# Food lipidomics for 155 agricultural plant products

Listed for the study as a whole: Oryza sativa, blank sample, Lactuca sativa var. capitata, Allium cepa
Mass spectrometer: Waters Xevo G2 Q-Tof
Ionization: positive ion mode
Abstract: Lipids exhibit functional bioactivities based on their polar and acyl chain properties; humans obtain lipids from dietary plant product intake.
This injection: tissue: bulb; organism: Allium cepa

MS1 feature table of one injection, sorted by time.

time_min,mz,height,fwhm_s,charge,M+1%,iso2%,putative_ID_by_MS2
0.15,144.984,1.5e3,12,-,-,-,
0.24,527.159,1.1e4,5,1,22,-,
0.24,649.137,2.2e3,5,-,-,-,
0.26,203.053,9.9e4,5,1,7,-,
0.26,365.105,3.9e4,5,1,12,4,
0.26,381.079,8.3e3,5,-,-,-,
0.26,163.061,1.6e3,3,-,-,-,
0.26,303.050,1.3e3,7,-,-,-,
0.27,465.103,2.0e4,8,1,23,7,C21H21O12+
0.27,243.049,1.5e4,5,-,-,-,
0.27,188.071,8.1e3,6,-,-,-,
0.27,127.040,6.0e3,5,-,-,-,
0.27,145.050,5.4e3,7,-,-,-,
0.27,180.088,4.8e3,7,-,-,-,
0.27,219.029,3.6e3,7,-,-,-,
0.27,132.102,3.0e3,6,-,-,-,
0.27,118.087,2.7e3,5,-,-,-,
0.27,479.117,2.1e3,8,-,-,-,
0.27,249.004,1.7e3,5,-,-,-,
0.30,175.120,5.5e3,6,-,-,-,
0.30,166.088,3.3e3,8,-,-,-,
0.30,133.015,3.2e3,7,-,-,-,
0.30,130.051,2.9e3,8,-,-,-,
0.30,115.076,1.7e3,11,-,-,-,
0.30,501.039,1.0e3,6,-,-,-,
0.34,113.042,2.4e4,10,1,8,5,
0.34,131.053,2.3e4,8,-,-,-,
0.34,253.038,7.0e3,8,-,-,-,
0.34,415.054,5.6e3,8,1,15,-,
0.34,275.021,3.9e3,11,-,-,-,
0.34,251.024,3.3e3,9,-,-,-,
0.34,413.037,2.8e3,12,-,-,-,
0.34,161.010,2.6e3,11,-,-,-,
0.34,363.058,1.7e3,10,-,-,-,
0.34,115.058,1.6e3,9,-,-,-,
0.34,447.030,1.2e3,10,-,-,-,
0.34,354.999,1.2e3,8,-,-,-,
0.34,341.039,1.1e3,10,-,-,-,
0.37,145.014,1.9e4,9,1,7,-,
0.37,163.025,1.3e4,10,-,-,-,
0.37,205.072,7.3e3,6,-,-,-,
0.37,282.995,3.8e3,9,-,-,-,
0.37,101.042,3.0e3,9,-,-,-,
0.37,373.007,2.6e3,8,-,-,-,
0.37,233.011,2.0e3,13,-,-,-,
0.37,360.933,1.0e3,6,-,-,-,
0.37,173.046,9.9e2,7,-,-,-,
0.40,235.028,1.3e4,10,-,-,-,
0.40,129.037,8.9e3,10,-,-,-,
0.40,323.026,5.5e3,10,1,11,-,
0.40,122.993,5.2e3,6,-,-,-,
0.40,285.009,5.0e3,8,-,-,-,
0.40,179.002,3.8e3,7,-,-,-,
0.40,136.955,3.5e3,7,-,-,-,
0.40,395.027,2.6e3,7,-,-,-,
0.40,327.055,2.5e3,6,-,-,-,
0.40,357.013,2.0e3,9,-,-,-,
0.40,104.983,1.6e3,11,-,-,-,
0.40,192.980,1.3e3,6,-,-,-,
0.42,314.968,1.5e3,5,-,-,-,
0.44,397.045,2.9e3,6,1,16,-,
0.44,287.006,1.0e3,10,-,-,-,
0.45,237.027,1.3e3,6,-,-,-,
0.46,309.025,1.2e3,4,-,-,-,
0.46,196.994,1.2e3,10,-,-,-,
0.47,307.031,3.1e3,9,-,-,-,
0.47,309.950,1.1e3,6,-,-,-,
0.47,311.947,1.2e3,2,-,-,-,
0.47,430.939,1.1e3,8,-,-,-,
0.47,316.982,3.1e3,6,1,15,-,
0.47,399.046,1.1e3,1,-,-,-,
0.48,194.997,5.4e3,13,-,-,-,
0.48,309.946,1.4e3,3,-,-,-,
0.48,432.938,1.2e3,4,-,-,-,
0.48,306.996,1.1e3,5,-,-,-,
0.49,429.022,1.1e3,3,-,-,-,
0.49,253.038,1.0e3,2,-,-,-,
0.50,176.986,1.1e4,8,-,-,-,
0.50,178.983,1.5e3,5,-,-,-,
0.51,154.966,2.9e3,8,-,-,-,
0.51,237.044,1.2e3,10,1,20,-,
0.51,177.990,1.0e3,5,-,-,-,
0.54,316.984,2.2e3,3,-,-,-,
0.55,115.058,1.2e3,8,-,-,-,
0.55,357.014,2.9e3,9,-,-,-,
0.56,136.954,1.1e3,3,-,-,-,
0.58,249.207,1.7e3,8,-,-,-,
0.58,432.955,1.0e3,4,-,-,-,
0.59,147.030,1.7e3,24,-,-,-,
0.59,430.935,1.2e3,1,-,-,-,
0.60,432.943,1.4e3,5,1,23,-,
0.63,197.001,1.3e3,7,-,-,-,
0.64,226.970,1.5e3,6,-,-,-,
0.69,190.962,1.1e3,1,-,-,-,
0.70,288.290,1.1e3,9,-,-,-,
0.73,517.009,1.1e3,2,-,-,-,
0.76,298.971,1.0e3,6,-,-,-,
0.78,131.057,1.0e3,2,-,-,-,
0.79,179.004,1.0e3,2,-,-,-,
0.81,176.987,1.1e3,8,-,-,-,
0.82,145.015,1.6e3,9,-,-,-,
0.82,179.003,1.2e3,4,-,-,-,
0.82,466.926,1.1e3,4,1,39,24,
0.84,464.921,1.5e3,6,-,-,-,
0.85,340.925,1.1e3,6,-,-,-,
0.88,136.956,1.6e3,7,-,-,-,
0.94,519.027,9.9e2,2,-,-,-,
0.95,221.116,1.3e3,2,1,9,-,
0.95,517.017,1.1e3,2,-,-,-,
0.96,221.120,1.1e3,2,-,-,-,
0.97,149.931,1.3e3,4,-,-,-,
0.99,235.029,1.1e3,5,-,-,-,
1.03,221.116,9.8e2,3,-,-,-,
1.03,129.037,1.1e3,10,-,-,-,
1.05,131.051,1.0e3,2,-,-,-,
1.06,235.026,1.3e3,7,-,-,-,
1.07,388.986,1.5e3,8,-,-,-,
1.10,390.986,1.1e3,2,-,-,-,
1.12,298.972,2.4e3,9,-,-,-,
1.13,266.999,3.6e3,8,-,-,-,
1.13,131.053,1.0e3,9,-,-,-,
1.14,168.926,1.4e3,3,-,-,-,
1.15,131.051,1.3e3,5,-,-,-,
1.19,129.036,1.2e3,1,-,-,-,
1.21,190.958,9.8e2,3,-,-,-,
1.24,316.284,6.8e3,7,1,24,-,
1.26,205.085,1.1e3,1,-,-,-,
1.27,149.022,4.7e3,5,-,-,-,
1.28,279.158,1.5e3,5,-,-,-,
1.34,342.300,3.4e3,6,-,-,-,
1.39,534.911,1.1e3,3,-,-,-,
1.39,536.925,1.5e3,2,-,-,-,
1.41,342.302,1.3e3,1,-,-,-,
1.42,330.299,2.1e3,6,1,18,-,
1.42,492.937,1.1e3,3,-,-,-,
1.43,490.937,1.3e3,10,-,-,-,
1.44,266.999,1.1e3,5,-,-,-,
1.46,267.007,1.3e3,3,-,-,-,
1.48,536.914,2.8e3,7,-,-,-,
1.49,280.263,1.1e3,5,1,20,-,
1.50,318.300,1.9e4,6,1,23,2,
1.50,316.284,3.7e3,7,-,-,-,
1.51,534.914,2.3e3,8,1,22,99,
1.52,267.001,1.6e3,12,-,-,-,
1.52,307.032,1.6e3,5,-,-,-,
1.59,149.932,1.1e3,7,-,-,-,
1.60,188.957,1.1e3,3,-,-,-,
1.65,344.315,4.3e4,6,1,23,3,C20H42NO3+
1.65,342.300,1.1e4,6,1,22,-,
1.65,324.289,3.3e3,5,-,-,-,
1.71,368.315,2.2e3,5,-,-,-,
1.74,318.299,1.4e3,12,-,-,-,
1.75,332.315,1.9e3,4,-,-,-,
1.78,487.297,7.3e3,4,1,31,-,
1.78,546.362,1.0e3,4,-,-,-,
1.79,504.324,1.4e4,4,1,31,5,
1.79,545.352,2.1e3,4,-,-,-,
1.82,356.316,2.1e3,6,-,-,-,
1.82,266.996,1.1e3,2,-,-,-,
1.84,368.318,1.2e3,6,-,-,-,
1.84,267.000,1.2e3,13,-,-,-,
1.86,147.932,1.1e3,2,-,-,-,
1.89,344.316,1.9e4,4,1,21,3,C20H42NO3+
2.00,346.331,4.6e3,3,1,21,-,
2.00,188.960,1.3e3,11,-,-,-,
2.05,370.331,3.4e4,4,1,25,5,
2.05,356.314,1.2e3,5,-,-,-,
2.11,358.332,2.9e3,3,-,-,-,
2.15,588.367,1.7e3,5,1,40,-,
2.15,352.324,1.2e3,4,1,28,-,
2.16,566.380,2.1e5,5,1,31,7,
2.16,383.315,1.0e3,4,-,-,-,
2.17,184.075,1.3e3,6,-,-,-,
2.25,384.347,8.4e3,4,-,-,-,
2.26,355.283,1.1e3,5,-,-,-,
2.26,263.235,1.0e3,3,-,-,-,
2.28,315.252,3.8e4,4,1,19,-,
2.28,241.180,4.4e3,4,-,-,-,
2.28,259.189,3.6e3,3,-,-,-,
2.28,301.237,3.2e3,4,-,-,-,
2.35,256.262,1.8e3,3,-,-,-,
2.38,580.394,1.2e3,3,-,-,-,
2.39,147.932,1.0e3,7,-,-,-,
2.41,326.307,1.2e3,3,1,16,-,
2.42,372.348,1.9e3,3,1,18,-,
2.51,1158.005,1.7e3,2,1,35,-,
2.51,1158.343,1.0e3,3,3,112,-,
2.55,400.378,1.3e3,2,-,-,-,
2.55,600.417,1.3e3,4,1,52,-,
2.60,147.933,1.1e3,10,-,-,-,
2.65,282.221,2.4e3,3,-,-,-,
2.69,228.195,5.6e3,3,1,13,-,
2.69,444.385,1.4e3,2,1,26,-,
2.70,193.159,1.1e3,3,-,-,-,
2.73,149.931,1.2e3,7,-,-,-,
2.78,328.321,1.1e3,6,-,-,-,
2.78,284.295,1.6e3,3,-,-,-,
2.83,244.188,1.9e3,2,-,-,-,
2.84,228.196,4.5e3,3,-,-,-,
2.89,422.363,2.4e3,4,-,-,-,
2.93,310.312,1.9e3,2,-,-,-,
2.98,190.959,1.1e3,6,-,-,-,
3.00,170.132,9.8e2,5,1,16,-,
3.10,167.035,6.0e3,8,-,-,-,
3.10,413.268,2.4e3,7,1,32,-,
3.11,391.284,3.0e4,8,1,28,5,
3.11,149.025,9.4e3,8,1,10,1,
3.11,279.159,4.9e3,7,-,-,-,
3.11,209.083,2.1e3,6,-,-,-,
3.12,369.353,2.6e3,4,1,29,-,
3.12,566.444,1.3e3,4,1,41,-,
3.15,571.391,1.2e3,3,-,-,-,
3.16,371.314,3.5e3,4,-,-,-,
3.16,395.367,2.3e3,3,-,-,-,
3.16,597.411,1.5e3,4,1,39,-,
3.16,688.490,1.1e3,4,-,-,-,
3.18,422.364,1.5e3,3,-,-,-,
3.19,149.932,1.1e3,14,-,-,-,
3.23,422.357,1.4e3,7,-,-,-,
3.25,383.368,2.8e3,3,-,-,-,
3.25,147.933,1.1e3,23,-,-,-,
3.25,586.421,1.0e3,2,1,15,-,
3.26,585.407,1.9e3,2,-,-,-,
3.26,580.459,1.9e3,4,-,-,-,
3.27,384.374,9.8e2,3,-,-,-,
3.30,312.326,1.6e3,4,1,27,-,
3.31,422.363,3.5e3,4,1,23,-,
3.33,338.341,6.0e4,4,1,25,3,
3.33,675.671,6.2e3,4,1,53,-,
3.33,321.313,1.7e3,3,-,-,-,
3.34,360.320,1.1e3,3,-,-,-,
3.35,420.345,2.3e3,7,1,19,-,
3.37,688.489,1.2e3,10,-,-,-,
3.39,397.382,3.1e4,5,1,35,4,
3.39,594.471,2.1e4,5,1,40,9,
3.39,1175.867,3.0e3,4,1,72,-,
3.39,1170.913,1.6e3,4,-,-,-,
3.39,756.545,1.1e3,5,-,-,-,
3.41,599.428,4.6e3,6,-,-,-,
3.46,568.425,5.8e3,4,1,35,9,
3.47,551.423,1.3e3,4,-,-,-,
3.48,419.316,2.2e3,10,-,-,-,
3.50,718.545,3.7e3,3,1,42,-,
3.51,740.519,1.7e3,5,1,60,19,
3.51,959.569,2.5e3,4,1,64,-,
3.52,954.611,4.9e3,4,1,58,19,
3.53,833.498,1.0e3,1,-,-,-,
3.53,573.485,1.6e3,2,-,-,-,
3.54,834.521,1.1e3,2,1,37,-,
3.55,188.959,1.1e3,10,-,-,-,
3.56,859.528,1.1e3,2,-,-,-,
3.57,876.557,1.5e3,2,1,51,-,
3.58,756.537,1.1e3,2,-,-,-,
3.59,778.523,2.1e3,2,-,-,-,
3.59,688.484,1.2e3,4,-,-,-,
3.60,147.932,1.0e3,58,-,-,-,
3.60,778.536,3.5e3,9,-,-,-,
3.61,700.535,2.5e3,3,1,54,-,
3.62,720.561,3.8e3,3,1,34,-,
3.62,682.522,1.3e3,2,-,-,-,
3.62,573.487,1.1e3,3,-,-,-,
3.62,779.538,2.3e3,4,-,-,-,
3.63,558.509,1.0e3,2,-,-,-,
3.63,762.510,1.0e3,2,-,-,-,
3.63,847.529,1.0e3,4,-,-,-,
3.66,732.559,4.2e4,5,1,44,11,C40H77NO10 [M+H]+
3.66,570.507,8.1e3,6,1,38,-,
3.66,754.542,2.9e3,2,1,71,-,
3.66,716.521,1.7e3,4,1,60,-,
3.66,757.556,1.0e3,4,-,-,-,
3.69,956.629,1.5e4,4,1,47,-,
3.69,742.536,1.0e4,6,1,41,12,
3.69,340.358,5.9e3,4,-,-,-,
3.69,962.588,1.2e3,6,-,-,-,
3.72,835.530,1.7e4,5,1,52,-,
3.72,852.558,1.7e4,5,1,47,11,PI 34:2; C43H79O13P [M+NH4]+
3.72,575.502,1.6e4,5,1,41,8,
3.72,730.543,8.2e3,5,-,-,-,
3.72,702.547,4.3e3,4,-,-,-,
3.72,857.512,1.2e3,4,-,-,-,
3.75,746.578,2.1e3,5,-,-,-,
3.77,714.550,3.2e4,6,1,48,-,
3.77,792.560,2.1e4,6,1,55,10,
3.77,696.540,1.5e4,6,1,44,7,C40H73NO8 [M+H]+
3.77,552.499,2.8e3,6,1,40,-,
3.77,797.515,1.8e3,6,-,-,-,
3.77,834.595,1.5e3,5,-,-,-,
3.77,736.579,1.1e3,6,-,-,-,
3.80,764.544,1.4e4,5,-,-,-,PG 34:2; C40H75O10P [M+NH4]+
3.80,576.508,4.1e3,10,-,-,-,
3.80,572.525,2.1e3,6,-,-,-,
3.80,447.345,2.1e3,5,-,-,-,
3.83,780.554,3.4e4,9,1,43,-,PC 36:5; C44H78NO8P [M+H]+
3.83,748.522,3.4e3,5,-,-,-,
3.83,742.545,2.4e3,11,-,-,-,
3.83,688.490,1.6e3,12,-,-,-,
3.84,718.540,6.8e3,5,1,38,7,
3.85,932.629,2.8e3,3,-,-,-,
3.85,599.506,2.2e3,6,1,40,-,
3.85,849.555,1.0e3,5,1,36,28,
3.85,711.507,9.9e2,9,-,-,-,
3.85,766.551,9.8e2,5,-,-,-,
3.86,728.523,1.0e4,6,1,39,-,
3.86,732.561,8.9e3,3,1,37,-,
3.86,769.553,3.2e3,6,-,-,-,
3.86,711.494,2.2e3,10,1,67,-,
3.86,726.519,9.9e2,7,-,-,-,
3.88,716.566,2.5e4,6,1,43,-,C40H77NO9 [M+H]+
3.88,963.610,4.3e3,6,1,53,20,
3.88,554.511,3.8e3,6,1,43,-,
3.88,768.553,3.4e3,7,-,-,-,
3.88,726.542,1.3e3,7,-,-,-,
3.90,958.646,3.0e4,6,1,57,20,
3.90,577.518,1.2e4,6,1,40,-,
3.90,837.549,1.0e4,5,1,48,-,C43H81O13P [M+H]+
3.90,854.574,8.6e3,6,-,-,-,
3.93,698.555,2.1e3,8,-,-,-,
3.96,756.553,2.4e4,10,1,42,16,PC 34:3; C42H78NO8P [M+H]+
3.96,794.578,1.9e4,5,-,-,-,
3.96,796.583,3.2e3,5,-,-,-,
3.98,714.506,5.5e3,8,1,43,-,
4.01,782.569,3.9e5,8,1,50,15,
4.01,740.522,8.6e4,7,1,49,15,PE 36:4; C41H74NO8P [M+H]+
4.01,1523.090,5.9e3,6,-,-,-,
4.01,840.622,4.3e3,7,1,50,-,
4.01,1564.136,3.6e3,6,-,-,-,
4.01,766.558,3.2e3,8,-,-,-,
4.01,1469.060,3.0e3,6,1,63,-,
4.01,702.506,2.6e3,8,1,67,-,
4.01,749.538,1.9e3,10,1,37,-,
4.01,804.558,1.4e3,12,1,48,-,
4.04,744.553,8.4e3,18,1,50,13,
4.04,575.505,2.9e3,10,-,-,-,
4.04,782.412,1.4e3,11,-,-,-,
4.06,935.650,1.9e4,6,1,28,-,
4.06,939.605,4.5e3,6,-,-,-,
4.06,1496.080,1.9e3,6,-,-,-,
4.09,730.537,7.1e3,12,1,48,-,
4.09,728.522,5.6e3,7,1,42,-,
4.09,601.517,1.7e3,8,-,-,-,
4.09,713.515,1.2e3,10,-,-,-,
4.11,770.568,2.2e4,7,1,49,14,C43H80NO8P [M+H]+
4.11,732.550,3.3e3,13,1,42,-,
4.13,960.663,3.1e4,5,1,51,-,
4.18,797.597,8.7e3,6,1,22,-,
4.18,816.623,3.7e3,8,-,-,-,
4.18,818.572,1.2e3,6,-,-,-,
4.20,758.568,3.6e5,10,1,47,14,C42H80NO8P [M+H]+
4.20,716.522,1.2e5,6,1,44,11,PE 34:2; C39H74NO8P [M+H]+
4.20,1432.041,8.1e3,6,1,93,-,
4.20,1474.087,7.1e3,6,-,-,-,
4.20,1516.134,3.2e3,6,-,-,-,
4.20,762.593,1.9e3,8,-,-,-,
4.20,1518.137,1.8e3,6,-,-,-,
4.23,1500.096,4.6e3,12,-,-,-,
4.23,1502.114,2.3e3,6,1,40,-,
4.23,948.659,1.5e3,9,-,-,-,
4.23,756.535,1.4e3,9,-,-,-,
4.26,746.569,9.2e3,11,1,41,14,
4.26,1568.164,6.1e3,7,-,-,-,
4.26,1542.147,6.0e3,9,1,93,-,
4.26,1570.165,2.8e3,7,-,-,-,
4.26,706.532,2.6e3,9,1,53,-,
4.26,1528.130,2.5e3,10,-,-,-,
4.26,1458.058,1.4e3,10,-,-,-,
4.29,784.583,4.4e5,11,1,48,14,
4.29,742.537,8.0e4,7,1,51,12,PE 36:3; C41H76NO8P [M+H]+
4.29,842.640,5.4e3,12,1,50,-,
4.29,806.569,2.1e3,12,-,-,-,
4.29,785.424,1.2e3,7,-,-,-,
4.32,936.662,4.1e4,6,1,54,18,
4.32,732.551,4.2e3,8,-,-,-,
4.32,806.561,1.5e3,12,-,-,-,
4.32,630.509,1.0e3,8,-,-,-,
4.35,730.538,5.4e3,9,1,39,-,
4.35,391.288,1.2e3,17,-,-,-,
4.38,772.585,2.0e4,10,1,47,12,C43H82NO8P [M+H]+
4.38,962.677,1.7e4,7,1,61,-,
4.43,764.608,1.3e3,8,-,-,-,
4.46,718.538,6.3e4,7,1,45,11,PE 34:1; C39H76NO8P [M+H]+
4.46,798.605,4.5e3,7,1,54,11,
4.46,577.519,2.0e3,7,1,17,-,
4.46,740.522,1.2e3,6,-,-,-,
4.46,908.523,1.2e3,6,-,-,-,
4.48,760.584,2.9e5,10,1,49,14,C42H82NO8P [M+H]+
4.48,1520.167,3.5e3,7,1,77,31,
4.48,818.638,3.5e3,8,1,44,-,
4.48,1479.123,3.1e3,6,1,54,-,
4.52,1546.194,1.7e3,7,1,82,-,
4.52,1504.123,9.8e2,8,1,89,-,
4.55,744.553,1.3e4,7,1,52,-,
4.55,632.522,5.6e3,6,-,-,-,
4.55,1546.175,1.7e3,8,1,83,-,
4.57,786.599,1.5e5,11,1,50,15,
4.57,844.657,2.0e3,12,-,-,-,
4.57,808.582,1.7e3,7,1,58,-,
4.57,1572.194,1.0e3,6,-,-,-,
4.59,845.648,1.0e3,8,-,-,-,
4.64,770.567,3.1e3,4,1,49,-,
4.66,537.532,1.9e4,6,1,41,6,
